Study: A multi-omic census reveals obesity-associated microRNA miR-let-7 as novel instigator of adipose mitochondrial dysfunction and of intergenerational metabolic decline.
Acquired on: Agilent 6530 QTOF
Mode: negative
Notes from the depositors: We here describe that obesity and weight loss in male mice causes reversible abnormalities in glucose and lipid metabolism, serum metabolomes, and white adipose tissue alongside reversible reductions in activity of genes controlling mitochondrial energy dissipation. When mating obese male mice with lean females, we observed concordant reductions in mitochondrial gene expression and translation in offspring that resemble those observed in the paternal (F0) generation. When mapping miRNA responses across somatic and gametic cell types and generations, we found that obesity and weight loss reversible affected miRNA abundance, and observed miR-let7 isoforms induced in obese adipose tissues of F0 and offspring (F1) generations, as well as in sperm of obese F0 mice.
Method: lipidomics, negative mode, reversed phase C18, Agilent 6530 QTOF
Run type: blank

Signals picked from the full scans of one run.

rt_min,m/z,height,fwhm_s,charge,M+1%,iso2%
5.79,293.177,2.5e3,57,-,-,-
5.81,653.465,2.4e3,8,1,44,-
5.81,174.001,2.2e3,190,-,-,-
5.82,209.004,1.8e3,79,-,-,-
5.84,233.028,2.3e3,78,-,-,-
5.85,279.233,2.7e3,378,-,-,-
5.93,591.425,1.6e4,6,1,37,13
5.93,547.435,6.1e3,6,1,40,-
5.96,225.005,2.3e3,41,-,-,-
5.97,489.392,4.0e3,6,1,35,-
6.02,821.497,3.7e3,9,1,57,25
6.02,369.299,2.0e3,6,-,-,-
6.03,367.357,1.2e4,15,1,27,8
6.04,341.110,1.9e3,36,-,-,-
6.04,197.049,1.8e3,51,-,-,-
6.05,309.174,1.8e3,6,-,-,-
6.06,563.432,4.5e3,8,1,43,-
6.12,217.122,1.8e3,5,-,-,-
6.13,473.398,3.0e4,10,1,34,8
6.13,561.451,3.8e3,6,1,45,-
6.15,305.213,2.0e3,19,-,-,-
6.17,565.446,2.6e3,6,1,41,-
6.17,155.001,1.8e3,11,-,-,-
6.21,283.037,1.9e3,10,-,-,-
6.21,305.215,1.8e3,16,-,-,-
6.23,197.049,1.9e3,28,-,-,-
6.25,915.597,5.4e3,6,1,61,32
6.27,969.609,2.4e3,5,-,-,-
6.32,59.077,3.4e3,20,-,-,-
6.32,703.003,1.8e3,181,-,-,-
6.33,487.378,1.4e4,7,1,39,-
6.33,382.376,1.9e3,16,-,-,-
6.36,561.451,5.7e3,6,1,43,20
6.37,381.372,5.0e3,18,-,-,-
6.37,291.158,2.7e3,5,-,-,-
6.40,101.001,2.7e3,31,-,-,-
6.40,309.174,2.0e3,32,-,-,-
6.47,545.455,3.2e3,6,1,46,-
6.47,446.202,2.5e3,134,-,-,-
6.52,224.024,2.9e3,32,-,-,-
6.53,422.133,2.1e3,31,-,-,-
6.56,621.472,4.4e3,8,1,52,16
6.56,341.111,1.8e3,25,-,-,-
6.59,217.121,1.9e3,3,-,-,-
6.60,581.431,2.0e3,6,1,53,54
6.61,605.477,1.8e4,6,1,39,12
6.66,217.122,2.1e3,5,-,-,-
6.67,225.004,2.2e3,14,-,-,-
6.78,283.035,1.9e3,39,-,-,-
6.85,395.389,6.5e3,12,1,30,-
6.90,121.032,1.8e3,13,-,-,-
6.93,421.156,2.0e3,89,-,-,-
6.95,305.215,1.8e3,29,-,-,-
6.95,282.251,1.9e3,122,-,-,-
6.96,580.394,1.9e3,15,-,-,-
6.99,579.393,4.0e3,14,-,-,-
6.99,1173.761,2.0e3,7,1,92,-
7.00,197.050,2.0e3,37,-,-,-
7.01,225.003,1.9e3,4,-,-,-
7.04,309.175,1.8e3,20,-,-,-
7.10,217.121,2.1e3,5,-,-,-
7.13,422.133,2.2e3,24,-,-,-
7.14,680.619,4.3e3,9,1,49,-
7.16,654.602,1.9e3,12,1,56,-
7.19,1197.759,2.1e3,7,1,96,54
7.20,1175.776,2.6e4,6,1,77,36
7.20,421.156,1.8e3,23,-,-,-
7.21,171.099,1.8e3,32,-,-,-
7.23,155.001,2.1e3,29,-,-,-
7.24,283.035,2.2e3,26,-,-,-
7.24,217.122,2.1e3,5,-,-,-
7.27,572.430,4.3e3,6,1,48,13
7.31,225.005,2.2e3,5,-,-,-
7.32,285.181,2.0e3,34,-,-,-
7.35,59.077,3.5e3,5,-,-,-
7.40,341.109,2.0e3,17,-,-,-
7.40,223.140,1.8e3,6,-,-,-
7.43,309.176,1.9e3,5,-,-,-
7.43,225.009,1.8e3,9,-,-,-
7.47,694.634,3.2e3,9,1,58,23
7.47,197.049,2.0e3,11,-,-,-
7.48,101.002,2.7e3,60,-,-,-
7.49,668.618,2.7e3,9,-,-,-
7.51,300.009,1.9e3,63,-,-,-
7.52,724.644,2.4e3,8,1,55,-
7.52,217.122,2.4e3,10,-,-,-
7.53,374.993,2.4e3,76,-,-,-
7.53,309.174,1.9e3,12,-,-,-
7.55,499.170,2.0e3,44,-,-,-
7.56,160.975,1.9e3,68,-,-,-
7.58,155.000,2.3e3,26,-,-,-
7.62,225.007,1.9e3,12,-,-,-
7.63,423.420,2.0e3,9,1,41,-
7.66,217.122,2.4e3,4,-,-,-
7.66,197.050,2.2e3,14,-,-,-
7.69,253.218,2.5e3,5,-,-,-
7.74,101.003,2.7e3,42,-,-,-
7.74,440.999,1.8e3,50,-,-,-
7.77,822.644,2.1e3,9,1,50,-
7.79,708.650,6.0e3,9,1,53,18
